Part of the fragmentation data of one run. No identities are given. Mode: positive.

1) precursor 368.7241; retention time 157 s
peak 129.1034 / 100
peak 110.0722 / 96
peak 244.1714 / 80
peak 226.1498 / 76
peak 323.2130 / 73
peak 113.0703 / 63
peak 120.0820 / 63
peak 157.0652 / 60
peak 303.1121 / 45
peak 169.0963 / 44
peak 317.8062 / 44
peak 130.0865 / 43
peak 157.1373 / 43
peak 270.7273 / 43
peak 350.2229 / 39
peak 363.1105 / 39
peak 266.1661 / 38
peak 329.1975 / 38
peak 336.6874 / 38
peak 341.2354 / 37
peak 275.1317 / 37
peak 159.1197 / 36
peak 277.1703 / 36
peak 333.6632 / 36
peak 102.0565 / 36
peak 322.0708 / 36
peak 230.0511 / 36
peak 300.1106 / 36

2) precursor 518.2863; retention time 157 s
peak 217.1205 / 100
peak 157.0995 / 47
peak 187.1459 / 40
peak 185.0939 / 37
peak 286.1393 / 32
peak 215.1424 / 30
peak 231.0981 / 25
peak 242.1489 / 22
peak 241.0819 / 20
peak 199.1056 / 19
peak 352.1113 / 17
peak 132.1051 / 16
peak 243.1407 / 16
peak 462.2114 / 16
peak 240.1050 / 15
peak 314.1396 / 15
peak 216.1368 / 14
peak 218.1227 / 13
peak 153.1123 / 13
peak 284.1661 / 13
peak 371.1536 / 13
peak 115.0815 / 12
peak 240.1296 / 12
peak 152.0565 / 12
peak 183.1123 / 12
peak 258.1378 / 12
peak 136.0632 / 12
peak 408.1316 / 12

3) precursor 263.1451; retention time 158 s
peak 118.0652 / 100
peak 146.0603 / 88
peak 110.0715 / 80
peak 129.1030 / 70
peak 120.0825 / 56
peak 132.0795 / 55
peak 130.0873 / 46
peak 214.0685 / 38
peak 175.0573 / 37
peak 237.9480 / 36
peak 141.1002 / 35
peak 166.1234 / 34
peak 235.1198 / 34
peak 184.0723 / 32
peak 140.0052 / 32
peak 223.0349 / 32
peak 147.9736 / 31
peak 170.0650 / 31
peak 156.0490 / 30
peak 179.0603 / 30
peak 131.0561 / 30
peak 159.0888 / 30
peak 259.0670 / 30
peak 115.0840 / 29
peak 169.1310 / 29
peak 190.9038 / 29
peak 115.0541 / 29
peak 144.0823 / 29

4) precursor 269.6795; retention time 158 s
peak 129.1032 / 100
peak 110.0728 / 87
peak 235.1216 / 67
peak 163.0438 / 50
peak 140.0798 / 47
peak 222.9318 / 45
peak 162.1049 / 44
peak 253.0545 / 43
peak 141.0993 / 42
peak 113.0729 / 37
peak 185.1079 / 36
peak 155.0834 / 36
peak 235.0418 / 36
peak 183.1500 / 33
peak 237.0126 / 33
peak 242.0750 / 33
peak 116.9367 / 31
peak 170.0630 / 31
peak 195.1130 / 31
peak 237.0340 / 31
peak 135.1036 / 30
peak 169.0471 / 29
peak 201.1231 / 29
peak 208.1447 / 29
peak 228.0692 / 29
peak 147.1135 / 29
peak 229.1103 / 29
peak 179.0577 / 29

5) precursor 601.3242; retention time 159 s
peak 369.1785 / 100
peak 240.1351 / 57
peak 601.3252 / 51
peak 482.2649 / 47
peak 454.2693 / 42
peak 351.1678 / 31
peak 370.1865 / 23
peak 215.1394 / 22
peak 129.1018 / 21
peak 222.1227 / 21
peak 583.3224 / 20
peak 455.2781 / 18
peak 353.2233 / 17
peak 341.1786 / 15
peak 362.1883 / 14
peak 399.2261 / 14
peak 323.1776 / 13
peak 172.1103 / 12
peak 136.0635 / 11
peak 217.0861 / 11
peak 326.1793 / 10
peak 333.1655 / 10
peak 352.1683 / 10
peak 452.2142 / 10
peak 483.2005 / 9
peak 384.1607 / 9
peak 195.1158 / 9
peak 423.6690 / 9

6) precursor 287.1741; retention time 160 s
peak 129.1038 / 100
peak 194.0639 / 36
peak 253.1691 / 36
peak 124.0880 / 35
peak 212.0746 / 34
peak 110.0695 / 31
peak 254.1175 / 30
peak 270.1890 / 29
peak 136.0594 / 27
peak 175.1241 / 25
peak 143.1203 / 25
peak 281.1276 / 25
peak 112.0891 / 24
peak 143.0808 / 24
peak 282.1259 / 24
peak 190.0975 / 24
peak 155.0803 / 24
peak 272.1356 / 23
peak 255.1051 / 23
peak 181.0740 / 23
peak 255.1515 / 22
peak 130.0847 / 22
peak 136.0767 / 22
peak 113.0705 / 21
peak 271.1547 / 21
peak 199.0710 / 21
peak 130.1064 / 20
peak 258.1127 / 20

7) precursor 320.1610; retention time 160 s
peak 129.1032 / 100
peak 167.0910 / 51
peak 195.0860 / 50
peak 110.0710 / 41
peak 136.0606 / 41
peak 226.1516 / 34
peak 298.0490 / 34
peak 207.1523 / 29
peak 240.1349 / 29
peak 316.1054 / 29
peak 221.0985 / 29
peak 296.7242 / 28
peak 118.0881 / 27
peak 130.1041 / 27
peak 246.0843 / 26
peak 292.1260 / 25
peak 156.0806 / 24
peak 188.0778 / 23
peak 242.0764 / 23
peak 196.0948 / 23
peak 253.1653 / 23
peak 131.0811 / 22
peak 306.6657 / 22
peak 205.1027 / 21
peak 249.8155 / 21
peak 258.9125 / 21
peak 290.1226 / 21
peak 197.1354 / 21

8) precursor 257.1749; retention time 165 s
peak 129.1039 / 100
peak 110.0724 / 45
peak 120.0821 / 34
peak 127.0872 / 27
peak 176.0812 / 23
peak 147.1142 / 22
peak 181.0981 / 20
peak 130.1007 / 18
peak 169.0704 / 17
peak 173.1289 / 17
peak 186.1225 / 17
peak 190.0661 / 17
peak 238.1230 / 17
peak 253.0912 / 15
peak 240.1419 / 14
peak 143.1192 / 14
peak 250.0872 / 14
peak 141.1070 / 13
peak 226.1575 / 13
peak 218.9363 / 13
peak 140.9676 / 12
peak 212.0872 / 12
peak 187.0545 / 11
peak 235.1137 / 11
peak 243.0280 / 11
peak 194.0862 / 11
peak 243.9255 / 11
peak 124.0794 / 11

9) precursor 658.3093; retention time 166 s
peak 416.1812 / 100
peak 417.1857 / 30
peak 213.0894 / 25
peak 473.2253 / 19
peak 204.0993 / 17
peak 398.1686 / 13
peak 243.1359 / 11
peak 215.1407 / 11
peak 129.1031 / 10
peak 399.1605 / 10
peak 501.2799 / 9
peak 185.0924 / 9
peak 358.1737 / 8
peak 617.3676 / 8
peak 227.1039 / 8
peak 322.1794 / 7
peak 346.1342 / 7
peak 396.7625 / 7
peak 443.1829 / 7
peak 540.7135 / 7
peak 229.1210 / 7
peak 270.1066 / 7
peak 452.2551 / 7
peak 495.1776 / 7
peak 437.2082 / 7
peak 455.2164 / 7
peak 344.1598 / 6
peak 187.1089 / 6

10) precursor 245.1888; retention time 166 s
peak 120.0805 / 100
peak 129.1031 / 64
peak 130.0853 / 49
peak 141.1023 / 44
peak 118.0622 / 38
peak 111.0905 / 33
peak 103.0535 / 30
peak 167.0091 / 29
peak 211.0943 / 28
peak 107.0517 / 27
peak 197.0572 / 26
peak 239.9292 / 26
peak 178.9165 / 26
peak 97.0802 / 24
peak 124.0764 / 24
peak 189.0303 / 24
peak 138.0832 / 24
peak 172.0804 / 24
peak 228.1834 / 24
peak 123.0573 / 23
peak 169.0782 / 23
peak 215.0775 / 23
peak 242.0703 / 23
peak 105.0722 / 22
peak 142.0566 / 22
peak 158.9781 / 22
peak 136.0537 / 21
peak 119.0025 / 21

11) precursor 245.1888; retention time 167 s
peak 120.0811 / 100
peak 103.0547 / 37
peak 129.1054 / 31
peak 118.0879 / 26
peak 110.0706 / 18
peak 234.1473 / 14
peak 129.0657 / 14
peak 103.0723 / 11
peak 195.1203 / 11
peak 121.9933 / 10
peak 134.0485 / 10
peak 178.1348 / 10
peak 118.0643 / 10
peak 153.1062 / 10
peak 109.0692 / 10
peak 151.0862 / 9
peak 164.0721 / 9
peak 130.0924 / 9
peak 115.0873 / 9
peak 153.0422 / 9
peak 142.0187 / 9
peak 155.0578 / 9
peak 128.0073 / 9
peak 179.0470 / 9
peak 234.9367 / 9
peak 138.0130 / 9
peak 183.1904 / 9
peak 219.0679 / 9

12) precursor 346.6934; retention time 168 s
peak 201.1256 / 100
peak 303.1481 / 86
peak 136.0772 / 36
peak 320.1744 / 28
peak 118.0879 / 25
peak 187.1096 / 22
peak 156.1036 / 18
peak 202.1261 / 18
peak 304.1512 / 17
peak 155.0849 / 16
peak 261.1257 / 16
peak 110.0719 / 14
peak 138.0655 / 14
peak 120.0810 / 13
peak 200.1402 / 13
peak 173.1304 / 12
peak 129.1039 / 12
peak 132.1020 / 12
peak 210.1286 / 12
peak 185.1061 / 11
peak 258.1469 / 11
peak 127.0855 / 11
peak 209.0952 / 11
peak 256.1353 / 11
peak 113.0738 / 11
peak 197.1263 / 11
peak 115.0843 / 10
peak 133.1059 / 10

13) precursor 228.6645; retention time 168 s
peak 129.1025 / 100
peak 183.1508 / 36
peak 210.1602 / 25
peak 130.1070 / 24
peak 132.1001 / 16
peak 115.0866 / 15
peak 181.1357 / 14
peak 184.1452 / 12
peak 101.1065 / 11
peak 139.1305 / 10
peak 200.1775 / 10
peak 129.9420 / 9
peak 127.0873 / 9
peak 170.0490 / 9
peak 138.1303 / 8
peak 110.0718 / 8
peak 153.1358 / 8
peak 109.0921 / 7
peak 185.0294 / 7
peak 152.0418 / 7
peak 154.0706 / 7
peak 196.0778 / 7
peak 132.0033 / 7
peak 146.9640 / 7
peak 134.9431 / 7
peak 112.0858 / 7
peak 135.1175 / 7
peak 151.0892 / 7

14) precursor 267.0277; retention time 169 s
peak 126.0122 / 100
peak 129.1048 / 46
peak 181.9699 / 33
peak 138.0109 / 29
peak 210.0233 / 29
peak 158.0091 / 29
peak 227.0279 / 29
peak 120.0001 / 25
peak 110.0717 / 25
peak 208.0317 / 25
peak 179.9634 / 25
peak 124.9941 / 24
peak 236.9764 / 24
peak 120.0806 / 24
peak 188.0205 / 23
peak 160.0069 / 22
peak 129.0045 / 22
peak 130.0873 / 21
peak 197.9763 / 20
peak 161.9526 / 20
peak 162.0264 / 19
peak 127.0161 / 19
peak 234.0028 / 18
peak 137.0033 / 18
peak 264.9735 / 17
peak 197.1271 / 17
peak 151.0032 / 17
peak 163.9598 / 16

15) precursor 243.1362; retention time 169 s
peak 129.1055 / 100
peak 110.0708 / 49
peak 139.0836 / 40
peak 136.0375 / 39
peak 215.1385 / 36
peak 166.0153 / 35
peak 167.0837 / 35
peak 184.1317 / 33
peak 108.0676 / 33
peak 119.0438 / 33
peak 214.9225 / 32
peak 164.1078 / 32
peak 179.1243 / 32
peak 129.0701 / 31
peak 158.0760 / 31
peak 230.9394 / 31
peak 158.0135 / 31
peak 112.0807 / 30
peak 127.0858 / 30
peak 91.0547 / 30
peak 97.1038 / 30
peak 211.0075 / 30
peak 141.0314 / 29
peak 190.0112 / 29
peak 238.0247 / 29
peak 131.0925 / 29
peak 152.0393 / 29
peak 174.9826 / 29

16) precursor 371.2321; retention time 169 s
peak 215.1405 / 100
peak 129.1029 / 96
peak 110.0715 / 28
peak 120.0826 / 19
peak 169.1353 / 18
peak 237.1369 / 14
peak 220.1091 / 14
peak 216.1447 / 14
peak 127.0195 / 13
peak 132.1102 / 12
peak 238.1619 / 12
peak 170.1409 / 11
peak 217.1475 / 11
peak 159.0945 / 11
peak 188.0384 / 10
peak 166.0666 / 10
peak 102.0541 / 10
peak 167.0522 / 10
peak 126.0147 / 10
peak 227.1144 / 10
peak 212.1075 / 10
peak 235.0819 / 10
peak 143.1199 / 9
peak 159.0755 / 9
peak 169.1081 / 9
peak 96.0457 / 9
peak 141.0658 / 9
peak 284.1317 / 9

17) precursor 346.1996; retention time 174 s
peak 129.1037 / 100
peak 201.1260 / 81
peak 120.0819 / 52
peak 141.1029 / 49
peak 110.0728 / 47
peak 156.1040 / 47
peak 115.0874 / 44
peak 183.1148 / 43
peak 243.1413 / 42
peak 251.1468 / 40
peak 184.0996 / 37
peak 263.1383 / 34
peak 221.0755 / 33
peak 173.1330 / 32
peak 136.0791 / 30
peak 298.1472 / 29
peak 127.0869 / 28
peak 116.0692 / 27
peak 212.1414 / 26
peak 185.1079 / 26
peak 130.1020 / 25
peak 191.0855 / 25
peak 240.1481 / 25
peak 260.0659 / 24
peak 195.0869 / 23
peak 166.0885 / 23
peak 154.0508 / 21
peak 97.0489 / 21

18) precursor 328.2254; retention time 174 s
peak 120.0803 / 100
peak 226.1196 / 41
peak 136.0767 / 37
peak 230.1616 / 30
peak 241.1276 / 29
peak 229.1566 / 27
peak 260.0514 / 27
peak 157.1017 / 27
peak 121.0865 / 27
peak 129.1022 / 25
peak 167.0931 / 25
peak 211.1480 / 23
peak 197.1068 / 23
peak 188.0902 / 22
peak 130.0882 / 22
peak 169.0601 / 22
peak 116.0692 / 21
peak 153.1038 / 21
peak 114.1125 / 17
peak 176.1155 / 17
peak 224.0476 / 17
peak 250.1250 / 17
peak 199.1132 / 17
peak 237.0892 / 17
peak 96.0854 / 17
peak 103.0572 / 17
peak 192.0498 / 17
peak 211.0625 / 17

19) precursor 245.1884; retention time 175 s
peak 116.0725 / 100
peak 120.0813 / 99
peak 129.0666 / 94
peak 97.9911 / 88
peak 122.9845 / 88
peak 132.1010 / 85
peak 126.0160 / 59
peak 187.0409 / 58
peak 98.9917 / 57
peak 138.0294 / 57
peak 144.0777 / 57
peak 212.1568 / 57
peak 130.0555 / 55
peak 137.0638 / 55
peak 156.0383 / 54
peak 151.0079 / 53
peak 110.0715 / 52
peak 141.0716 / 52
peak 196.9203 / 52
peak 159.0132 / 52
peak 163.0235 / 52
peak 130.0917 / 51
peak 133.0503 / 51
peak 133.1054 / 50
peak 140.0033 / 50
peak 191.0414 / 50
peak 161.0222 / 49
peak 171.0367 / 49

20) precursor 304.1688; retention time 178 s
peak 129.1023 / 100
peak 188.0727 / 72
peak 120.0822 / 52
peak 146.0609 / 47
peak 159.0952 / 38
peak 136.0760 / 28
peak 110.0718 / 22
peak 144.0821 / 21
peak 110.0963 / 20
peak 190.0703 / 19
peak 209.0877 / 19
peak 118.0686 / 17
peak 132.0818 / 17
peak 270.1251 / 17
peak 156.0532 / 17
peak 156.0751 / 17
peak 130.1042 / 16
peak 132.1062 / 15
peak 153.1087 / 15
peak 212.0670 / 14
peak 167.0841 / 14
peak 184.0831 / 14
peak 195.0286 / 14
peak 119.9619 / 14
peak 245.8869 / 14
peak 130.1577 / 13
peak 143.0885 / 13
peak 293.0946 / 13

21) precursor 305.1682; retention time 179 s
peak 129.1030 / 100
peak 173.1290 / 61
peak 209.0936 / 39
peak 120.0815 / 23
peak 213.1070 / 20
peak 226.1216 / 18
peak 188.0726 / 17
peak 259.1131 / 15
peak 146.0270 / 15
peak 126.0920 / 15
peak 172.0818 / 14
peak 230.1175 / 13
peak 201.1248 / 11
peak 130.1055 / 11
peak 294.1874 / 11
peak 155.1206 / 10
peak 268.1425 / 10
peak 227.1115 / 9
peak 244.1313 / 9
peak 232.1530 / 9
peak 136.0733 / 9
peak 205.0978 / 9
peak 228.1179 / 9
peak 240.1366 / 9
peak 110.0715 / 8
peak 184.1098 / 8
peak 174.1335 / 8
peak 277.1589 / 8

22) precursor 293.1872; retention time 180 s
peak 244.1687 / 100
peak 201.1254 / 68
peak 129.1028 / 42
peak 130.0851 / 33
peak 147.1142 / 32
peak 141.1014 / 26
peak 120.0817 / 23
peak 167.0657 / 21
peak 187.1443 / 19
peak 159.0860 / 19
peak 230.0873 / 19
peak 107.0521 / 18
peak 113.1078 / 18
peak 156.1030 / 17
peak 211.1203 / 16
peak 227.1204 / 15
peak 247.1313 / 15
peak 286.1414 / 15
peak 226.1566 / 15
peak 112.0889 / 15
peak 176.0583 / 14
peak 284.0982 / 14
peak 253.1621 / 14
peak 226.1227 / 13
peak 163.0743 / 13
peak 237.0861 / 13
peak 183.1535 / 13
peak 102.0525 / 13

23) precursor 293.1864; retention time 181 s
peak 129.1035 / 100
peak 120.0816 / 96
peak 201.1267 / 88
peak 244.1675 / 72
peak 110.0709 / 71
peak 141.1042 / 47
peak 244.1322 / 40
peak 280.1004 / 31
peak 130.0867 / 30
peak 147.1165 / 29
peak 195.0882 / 27
peak 197.1047 / 26
peak 116.0704 / 26
peak 141.0669 / 26
peak 243.0997 / 26
peak 202.1221 / 25
peak 235.1219 / 25
peak 280.1725 / 25
peak 261.0645 / 24
peak 133.0356 / 24
peak 136.0774 / 23
peak 281.1327 / 22
peak 170.0968 / 22
peak 205.0343 / 22
peak 230.1538 / 21
peak 217.1398 / 20
peak 188.0520 / 20
peak 261.1244 / 20

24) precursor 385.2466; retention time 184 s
peak 215.1397 / 100
peak 129.1023 / 57
peak 143.1178 / 44
peak 110.0708 / 42
peak 229.1573 / 38
peak 155.0843 / 24
peak 120.0802 / 22
peak 216.1423 / 17
peak 136.0783 / 16
peak 169.1352 / 15
peak 242.1902 / 14
peak 103.0542 / 13
peak 272.1797 / 13
peak 147.1130 / 12
peak 296.0938 / 12
peak 216.0470 / 12
peak 183.1532 / 12
peak 130.0600 / 11
peak 137.0803 / 11
peak 182.0884 / 11
peak 256.1078 / 11
peak 225.0984 / 10
peak 109.0630 / 10
peak 156.0841 / 10
peak 177.0375 / 10
peak 223.1554 / 10
peak 240.1382 / 10
peak 142.0709 / 10

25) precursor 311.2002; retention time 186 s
peak 129.1037 / 100
peak 166.0621 / 54
peak 235.1214 / 52
peak 292.1670 / 46
peak 120.0818 / 46
peak 209.1037 / 37
peak 157.1353 / 34
peak 136.0770 / 33
peak 110.0720 / 27
peak 162.0998 / 24
peak 143.1209 / 24
peak 256.1674 / 20
peak 181.1073 / 16
peak 247.1407 / 16
peak 156.0845 / 14
peak 138.1299 / 14
peak 236.0687 / 14
peak 207.1273 / 14
peak 211.1434 / 13
peak 130.1030 / 12
peak 137.0820 / 12
peak 226.1197 / 12
peak 217.0841 / 11
peak 127.0864 / 11
peak 228.1714 / 11
peak 230.0813 / 10
peak 268.1302 / 10
peak 197.1709 / 10

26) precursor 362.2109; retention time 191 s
peak 120.0815 / 100
peak 215.1408 / 71
peak 201.1238 / 65
peak 129.1029 / 38
peak 136.0749 / 30
peak 110.0745 / 25
peak 156.1023 / 22
peak 169.1343 / 20
peak 132.1030 / 20
peak 124.0750 / 18
peak 157.1050 / 17
peak 202.1285 / 16
peak 241.0866 / 16
peak 138.0912 / 15
peak 216.1445 / 15
peak 141.1040 / 15
peak 230.0556 / 15
peak 212.0997 / 14
peak 223.1250 / 14
peak 173.1245 / 14
peak 333.1000 / 14
peak 132.0800 / 13
peak 341.1426 / 13
peak 233.0918 / 12
peak 274.8954 / 12
peak 183.1166 / 11
peak 268.1107 / 11
peak 225.0317 / 11

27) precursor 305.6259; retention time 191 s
peak 259.1159 / 100
peak 213.1076 / 93
peak 146.0313 / 66
peak 172.0824 / 60
peak 129.1012 / 43
peak 299.0992 / 35
peak 269.0435 / 33
peak 260.1160 / 32
peak 100.0230 / 30
peak 110.0733 / 30
peak 120.0793 / 29
peak 171.0585 / 28
peak 132.1042 / 28
peak 209.0953 / 24
peak 133.1093 / 24
peak 159.0936 / 22
peak 150.0557 / 22
peak 138.0949 / 22
peak 303.1230 / 22
peak 113.0477 / 21
peak 230.7368 / 21
peak 268.0615 / 20
peak 221.1259 / 20
peak 283.1104 / 20
peak 289.1129 / 19
peak 114.0530 / 19
peak 264.0699 / 19
peak 288.1277 / 19

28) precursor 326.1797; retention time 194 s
peak 120.0802 / 100
peak 129.1033 / 82
peak 201.1246 / 77
peak 288.2076 / 76
peak 253.1667 / 55
peak 110.0733 / 54
peak 245.0800 / 52
peak 260.1990 / 44
peak 115.0883 / 38
peak 136.0723 / 38
peak 171.0795 / 37
peak 289.2065 / 35
peak 229.1270 / 34
peak 302.1185 / 34
peak 166.0896 / 33
peak 231.1179 / 33
peak 197.1327 / 33
peak 305.1629 / 33
peak 294.1484 / 29
peak 219.0974 / 28
peak 144.0729 / 27
peak 226.1270 / 27
peak 295.1220 / 27
peak 182.0823 / 26
peak 223.0877 / 26
peak 315.6739 / 26
peak 145.0564 / 25
peak 244.9336 / 25

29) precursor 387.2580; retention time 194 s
peak 173.1301 / 100
peak 136.0775 / 65
peak 157.1345 / 59
peak 120.0831 / 53
peak 185.1287 / 49
peak 387.2598 / 44
peak 129.1012 / 36
peak 201.1260 / 30
peak 189.1252 / 25
peak 225.1249 / 25
peak 143.1178 / 25
peak 195.0731 / 25
peak 313.1990 / 25
peak 110.0720 / 24
peak 291.2194 / 24
peak 203.1397 / 22
peak 229.1635 / 22
peak 159.1111 / 21
peak 260.1958 / 20
peak 263.1434 / 20
peak 290.7186 / 20
peak 227.1017 / 20
peak 329.1201 / 20
peak 213.1203 / 19
peak 382.2966 / 19
peak 187.0855 / 18
peak 132.1033 / 18
peak 293.0946 / 18

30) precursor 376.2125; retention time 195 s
peak 229.1563 / 100
peak 129.1028 / 92
peak 120.0820 / 90
peak 110.0707 / 62
peak 217.0851 / 53
peak 136.0755 / 46
peak 181.0652 / 44
peak 355.1766 / 42
peak 225.1239 / 37
peak 201.1250 / 36
peak 227.1795 / 36
peak 160.0917 / 35
peak 119.0473 / 33
peak 195.0861 / 33
peak 216.1400 / 32
peak 258.1805 / 32
peak 252.0993 / 31
peak 280.2036 / 30
peak 240.1389 / 29
peak 301.1217 / 29
peak 328.1315 / 28
peak 346.1490 / 27
peak 373.1625 / 27
peak 274.1238 / 26
peak 272.0880 / 26
peak 145.1259 / 25
peak 309.1067 / 25
peak 342.1579 / 25

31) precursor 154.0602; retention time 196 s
peak 127.0364 / 100
peak 116.9301 / 30
peak 121.0440 / 27
peak 101.0386 / 15
peak 134.9452 / 14
peak 102.0404 / 14
peak 151.0384 / 12
peak 124.9722 / 11
peak 119.0503 / 10
peak 100.9537 / 9
peak 133.9781 / 9
peak 127.0599 / 9
peak 136.0282 / 9
peak 152.0422 / 9
peak 128.0388 / 9
peak 129.0487 / 9
peak 101.0223 / 8
peak 104.9947 / 8
peak 118.9287 / 8
peak 109.0511 / 8
peak 115.9675 / 8
peak 107.0285 / 8
peak 126.0335 / 8
peak 142.9785 / 8
peak 139.0390 / 7
peak 141.0529 / 7
peak 136.9419 / 7
peak 99.0273 / 7

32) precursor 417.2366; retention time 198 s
peak 201.1254 / 100
peak 143.1189 / 49
peak 168.0594 / 30
peak 132.1020 / 27
peak 120.0811 / 26
peak 170.0606 / 25
peak 202.1253 / 19
peak 171.1162 / 19
peak 129.1035 / 17
peak 110.0725 / 16
peak 215.1436 / 15
peak 157.1056 / 14
peak 189.1276 / 14
peak 312.1883 / 13
peak 270.2003 / 13
peak 115.0874 / 12
peak 132.0820 / 11
peak 102.0527 / 11
peak 156.1062 / 11
peak 367.1540 / 11
peak 364.1200 / 11
peak 136.0765 / 11
peak 141.0716 / 10
peak 141.1006 / 10
peak 211.1068 / 10
peak 190.1243 / 10
peak 147.1130 / 10
peak 115.0520 / 10

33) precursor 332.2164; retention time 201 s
peak 235.1209 / 100
peak 132.1021 / 33
peak 306.1588 / 32
peak 110.0724 / 25
peak 120.0812 / 23
peak 209.1044 / 18
peak 157.1379 / 18
peak 181.1106 / 17
peak 207.1290 / 16
peak 166.0605 / 15
peak 183.1492 / 15
peak 304.1795 / 14
peak 236.1246 / 14
peak 322.1890 / 13
peak 136.0763 / 12
peak 210.1078 / 12
peak 143.1179 / 11
peak 242.1492 / 10
peak 318.1362 / 10
peak 159.0851 / 9
peak 175.0800 / 9
peak 129.1037 / 8
peak 162.1025 / 8
peak 138.0671 / 8
peak 229.1544 / 8
peak 130.0652 / 8
peak 201.0867 / 8
peak 215.0831 / 8

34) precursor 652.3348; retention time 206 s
peak 306.1516 / 100
peak 229.1238 / 90
peak 201.1178 / 86
peak 217.0847 / 84
peak 136.0768 / 72
peak 129.1020 / 70
peak 330.1712 / 65
peak 603.2375 / 52
peak 307.1469 / 50
peak 229.1525 / 50
peak 227.1040 / 47
peak 120.0792 / 45
peak 374.1593 / 43
peak 200.1404 / 42
peak 347.1940 / 41
peak 358.1631 / 41
peak 407.1600 / 41
peak 650.3113 / 38
peak 211.1434 / 38
peak 235.1049 / 38
peak 259.1066 / 37
peak 230.1612 / 37
peak 263.1424 / 37
peak 436.2625 / 37
peak 508.2789 / 36
peak 501.1342 / 34
peak 312.1197 / 34
peak 434.6978 / 34

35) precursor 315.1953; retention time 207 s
peak 254.1624 / 100
peak 237.1364 / 82
peak 113.0745 / 64
peak 185.1062 / 50
peak 195.1134 / 41
peak 116.0718 / 40
peak 110.0720 / 35
peak 287.1571 / 35
peak 194.1271 / 34
peak 225.1243 / 31
peak 120.0809 / 30
peak 124.0883 / 28
peak 166.0858 / 27
peak 143.0808 / 26
peak 130.0645 / 25
peak 144.0466 / 23
peak 136.0800 / 23
peak 275.1793 / 20
peak 157.1116 / 20
peak 188.0739 / 20
peak 210.1209 / 20
peak 257.0784 / 20
peak 259.1581 / 19
peak 283.1356 / 19
peak 255.1658 / 19
peak 132.0851 / 18
peak 176.1666 / 18
peak 251.0481 / 18

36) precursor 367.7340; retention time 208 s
peak 235.1214 / 100
peak 157.1341 / 85
peak 173.1310 / 62
peak 129.1037 / 59
peak 136.0782 / 58
peak 120.0823 / 50
peak 166.0606 / 48
peak 215.1403 / 33
peak 306.1609 / 32
peak 240.1338 / 31
peak 174.1319 / 30
peak 229.1525 / 29
peak 110.0704 / 29
peak 209.1009 / 28
peak 322.1931 / 25
peak 219.1475 / 24
peak 341.1096 / 24
peak 337.7144 / 24
peak 353.1826 / 24
peak 313.1225 / 23
peak 283.1258 / 23
peak 317.1749 / 23
peak 285.0920 / 22
peak 294.1804 / 22
peak 291.8183 / 21
peak 233.1661 / 21
peak 207.1272 / 20
peak 288.0732 / 20

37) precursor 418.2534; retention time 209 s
peak 120.0813 / 100
peak 166.0883 / 82
peak 129.1035 / 69
peak 277.1194 / 67
peak 371.2280 / 40
peak 383.2798 / 29
peak 358.2085 / 29
peak 355.2827 / 25
peak 223.1083 / 24
peak 118.0860 / 23
peak 195.0786 / 23
peak 226.1510 / 23
peak 258.1474 / 21
peak 273.1253 / 20
peak 398.2782 / 20
peak 185.1290 / 20
peak 400.1950 / 20
peak 341.1696 / 20
peak 357.2124 / 19
peak 291.2169 / 18
peak 402.6987 / 18
peak 183.1608 / 18
peak 229.1782 / 18
peak 243.1740 / 17
peak 416.7175 / 17
peak 268.0879 / 17
peak 359.1495 / 17
peak 384.7248 / 17

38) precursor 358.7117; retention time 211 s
peak 173.1291 / 100
peak 120.0810 / 44
peak 237.1349 / 33
peak 254.1626 / 27
peak 129.1041 / 24
peak 166.0874 / 15
peak 263.1379 / 14
peak 330.1680 / 14
peak 136.0769 / 14
peak 171.1158 / 13
peak 312.1584 / 13
peak 157.1041 / 12
peak 240.1377 / 12
peak 187.1463 / 11
peak 255.1666 / 11
peak 297.0946 / 11
peak 195.1155 / 11
peak 323.2112 / 10
peak 270.1214 / 10
peak 230.0119 / 9
peak 290.9045 / 9
peak 251.1112 / 9
peak 286.0976 / 9
peak 225.1004 / 9
peak 271.1499 / 9
peak 197.1243 / 9
peak 329.0804 / 9
peak 335.1627 / 9

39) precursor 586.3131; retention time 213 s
peak 243.1721 / 100
peak 120.0818 / 47
peak 245.0793 / 47
peak 244.1052 / 34
peak 132.1030 / 27
peak 244.1755 / 22
peak 130.0691 / 17
peak 233.1313 / 17
peak 240.1388 / 17
peak 229.1213 / 16
peak 340.1461 / 16
peak 229.1508 / 15
peak 341.1550 / 15
peak 369.6819 / 15
peak 360.1641 / 14
peak 447.2394 / 14
peak 395.1824 / 14
peak 129.1050 / 14
peak 136.0764 / 13
peak 407.1967 / 13
peak 205.1125 / 13
peak 279.1885 / 13
peak 221.0045 / 13
peak 228.1355 / 13
peak 353.2003 / 13
peak 226.1238 / 13
peak 297.2181 / 13
peak 306.0735 / 13

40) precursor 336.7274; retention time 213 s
peak 132.1024 / 100
peak 110.0717 / 97
peak 327.2200 / 89
peak 326.1463 / 77
peak 115.0873 / 71
peak 120.0795 / 68
peak 197.1019 / 68
peak 294.9054 / 59
peak 306.1793 / 57
peak 191.9695 / 53
peak 300.2321 / 50
peak 235.1308 / 49
peak 231.0937 / 47
peak 327.1121 / 47
peak 299.2265 / 46
peak 235.0954 / 46
peak 316.0488 / 46
peak 228.1834 / 45
peak 149.0609 / 44
peak 189.0960 / 44
peak 233.1508 / 44
peak 256.8902 / 44
peak 330.1029 / 44
peak 157.1391 / 43
peak 194.1319 / 43
peak 230.9546 / 43
peak 275.8968 / 43
peak 141.0669 / 42

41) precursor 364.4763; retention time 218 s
peak 311.0974 / 100
peak 120.0823 / 96
peak 261.1115 / 96
peak 254.1479 / 83
peak 159.0885 / 82
peak 187.1116 / 79
peak 235.1154 / 78
peak 283.1463 / 78
peak 311.1430 / 78
peak 249.0466 / 75
peak 263.7617 / 73
peak 333.1291 / 72
peak 110.0716 / 70
peak 330.1137 / 70
peak 250.1250 / 70
peak 264.1420 / 70
peak 337.6595 / 70
peak 132.1006 / 69
peak 206.7907 / 69
peak 303.0033 / 69
peak 107.0542 / 68
peak 219.1357 / 68
peak 305.0820 / 68
peak 255.1515 / 67
peak 289.1421 / 67
peak 254.9036 / 65
peak 261.1373 / 65
peak 351.1099 / 65

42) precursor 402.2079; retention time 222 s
peak 336.1389 / 100
peak 120.0808 / 97
peak 166.0493 / 92
peak 357.1618 / 81
peak 388.1820 / 72
peak 219.1180 / 71
peak 143.1189 / 61
peak 386.6934 / 58
peak 331.6895 / 53
peak 395.1982 / 53
peak 330.1716 / 49
peak 166.0924 / 49
peak 328.1496 / 46
peak 320.9075 / 46
peak 396.6845 / 46
peak 201.1212 / 45
peak 333.0855 / 45
peak 373.1934 / 44
peak 253.7831 / 43
peak 305.0577 / 43
peak 371.1719 / 43
peak 377.0074 / 43
peak 130.0661 / 42
peak 141.1070 / 42
peak 316.9836 / 42
peak 353.2200 / 42
peak 356.6771 / 42
peak 381.1845 / 42

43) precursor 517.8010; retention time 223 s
peak 215.1447 / 100
peak 120.0828 / 97
peak 173.1301 / 46
peak 201.1232 / 43
peak 166.0863 / 41
peak 371.2639 / 31
peak 132.1019 / 29
peak 510.7767 / 29
peak 384.2916 / 29
peak 212.1075 / 27
peak 480.4963 / 27
peak 225.1243 / 27
peak 228.1384 / 26
peak 136.0769 / 25
peak 200.1411 / 25
peak 283.1504 / 25
peak 201.0890 / 24
peak 219.0985 / 24
peak 226.1552 / 24
peak 229.1254 / 24
peak 486.7242 / 23
peak 455.2380 / 23
peak 389.2241 / 22
peak 374.4343 / 22
peak 356.2248 / 21
peak 512.6630 / 21
peak 496.6800 / 20
peak 383.2778 / 20

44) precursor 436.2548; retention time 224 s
peak 129.1019 / 100
peak 102.0553 / 49
peak 233.1547 / 34
peak 243.1500 / 30
peak 226.1203 / 28
peak 386.1828 / 26
peak 120.0805 / 25
peak 227.1220 / 25
peak 387.1890 / 23
peak 271.1486 / 22
peak 132.1056 / 22
peak 159.0760 / 22
peak 398.2848 / 21
peak 215.1418 / 21
peak 217.0871 / 21
peak 311.1009 / 20
peak 186.1257 / 20
peak 383.1532 / 19
peak 386.2438 / 19
peak 252.1309 / 19
peak 369.1556 / 19
peak 112.0870 / 18
peak 386.0766 / 17
peak 412.1756 / 17
peak 301.1182 / 16
peak 356.2341 / 16
peak 359.8866 / 16
peak 314.1982 / 16

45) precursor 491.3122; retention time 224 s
peak 120.0803 / 100
peak 203.1453 / 86
peak 201.1223 / 60
peak 263.1427 / 55
peak 231.1724 / 53
peak 155.0826 / 51
peak 215.1371 / 46
peak 132.1033 / 42
peak 454.2321 / 41
peak 102.0585 / 39
peak 129.1040 / 39
peak 227.1804 / 35
peak 352.1623 / 35
peak 233.1479 / 34
peak 399.6975 / 33
peak 432.6505 / 33
peak 221.0903 / 32
peak 431.1697 / 31
peak 373.0069 / 31
peak 484.9169 / 31
peak 284.1273 / 30
peak 473.9271 / 30
peak 379.8685 / 29
peak 407.7350 / 29
peak 418.8735 / 29
peak 447.9847 / 29
peak 471.7097 / 29
peak 258.1485 / 29

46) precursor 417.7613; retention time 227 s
peak 173.1282 / 100
peak 166.0843 / 45
peak 120.0814 / 39
peak 201.1229 / 34
peak 370.2444 / 23
peak 223.1163 / 22
peak 346.1379 / 20
peak 341.7016 / 18
peak 399.2003 / 17
peak 214.0947 / 17
peak 349.6719 / 17
peak 384.2956 / 17
peak 258.1595 / 17
peak 288.1007 / 17
peak 405.8605 / 17
peak 228.1731 / 16
peak 315.1526 / 16
peak 202.1266 / 16
peak 189.0824 / 15
peak 279.1818 / 15
peak 380.6718 / 15
peak 167.0837 / 14
peak 170.0585 / 14
peak 268.1465 / 14
peak 331.1885 / 14
peak 408.1451 / 14
peak 410.6699 / 14
peak 340.6539 / 14

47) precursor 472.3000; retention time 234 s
peak 132.1049 / 100
peak 159.1237 / 52
peak 225.0982 / 50
peak 185.0608 / 48
peak 199.1846 / 48
peak 229.1224 / 48
peak 120.0818 / 44
peak 147.0792 / 40
peak 263.1351 / 39
peak 450.6931 / 34
peak 330.1246 / 34
peak 406.8675 / 33
peak 461.6511 / 33
peak 240.1450 / 32
peak 144.0872 / 31
peak 228.1348 / 31
peak 231.0998 / 31
peak 342.1580 / 31
peak 430.1372 / 31
peak 338.2119 / 31
peak 405.1952 / 31
peak 469.6928 / 31
peak 159.0942 / 30
peak 413.2592 / 30
peak 171.1249 / 30
peak 215.1006 / 30
peak 227.1835 / 30
peak 249.0968 / 30

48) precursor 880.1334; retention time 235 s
peak 279.1367 / 100
peak 258.1865 / 77
peak 259.1904 / 42
peak 458.2403 / 42
peak 876.4708 / 36
peak 801.2190 / 35
peak 755.8281 / 33
peak 812.8374 / 32
peak 867.5173 / 32
peak 545.2397 / 31
peak 877.4225 / 30
peak 876.9451 / 30
peak 692.7693 / 29
peak 534.3690 / 29
peak 129.0701 / 28
peak 574.2704 / 28
peak 577.7286 / 28
peak 567.3285 / 27
peak 711.3253 / 27
peak 159.0860 / 27
peak 535.2757 / 27
peak 728.2939 / 27
peak 745.3539 / 27
peak 876.8959 / 27
peak 565.1973 / 26
peak 597.7462 / 26
peak 229.1555 / 26
peak 878.4458 / 26

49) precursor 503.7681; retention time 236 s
peak 132.1013 / 100
peak 229.1198 / 97
peak 201.1262 / 93
peak 120.0805 / 77
peak 398.2267 / 75
peak 272.1594 / 62
peak 329.1491 / 54
peak 133.1085 / 51
peak 414.2336 / 51
peak 341.1537 / 50
peak 158.0928 / 49
peak 203.0954 / 48
peak 244.1338 / 46
peak 302.1694 / 43
peak 277.1542 / 42
peak 279.1733 / 41
peak 431.1821 / 41
peak 113.0735 / 40
peak 442.2321 / 38
peak 343.1646 / 37
peak 246.1124 / 35
peak 261.1673 / 35
peak 342.2050 / 35
peak 438.2471 / 33
peak 415.1994 / 33
peak 502.0212 / 33
peak 275.1364 / 32
peak 373.1761 / 32

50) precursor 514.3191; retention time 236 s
peak 284.1988 / 100
peak 201.1228 / 72
peak 171.1141 / 52
peak 397.2842 / 45
peak 129.1070 / 38
peak 185.1680 / 31
peak 285.1994 / 30
peak 132.1064 / 29
peak 270.1881 / 28
peak 170.0611 / 27
peak 239.1729 / 26
peak 249.1313 / 26
peak 136.0777 / 24
peak 130.0867 / 24
peak 344.2595 / 24
peak 227.1768 / 23
peak 229.1599 / 22
peak 231.1689 / 22
peak 394.1764 / 21
peak 496.3704 / 21
peak 258.1497 / 21
peak 430.4675 / 21
peak 439.3493 / 20
peak 369.2817 / 20
peak 420.1412 / 20
peak 217.1545 / 19
peak 380.0818 / 19
peak 403.1107 / 19

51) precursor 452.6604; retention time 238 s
peak 120.0807 / 100
peak 452.6544 / 70
peak 358.1105 / 51
peak 334.0815 / 48
peak 379.1257 / 47
peak 229.1163 / 41
peak 121.0917 / 37
peak 185.1279 / 37
peak 229.1533 / 36
peak 413.1661 / 35
peak 397.1432 / 35
peak 315.0978 / 34
peak 357.1161 / 34
peak 323.2290 / 34
peak 188.1012 / 33
peak 375.1366 / 33
peak 157.1391 / 32
peak 302.9860 / 31
peak 330.1535 / 31
peak 422.1956 / 31
peak 444.7345 / 31
peak 366.1279 / 31
peak 389.7101 / 31
peak 439.8709 / 31
peak 376.9185 / 30
peak 379.6707 / 30
peak 400.1712 / 30
peak 403.8582 / 30

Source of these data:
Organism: Homo sapiens
Instrument: maXis
Method: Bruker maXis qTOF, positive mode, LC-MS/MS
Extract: ethyl acetate then methanol
Material: sputum
Clinical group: cystic fibrosis
Study: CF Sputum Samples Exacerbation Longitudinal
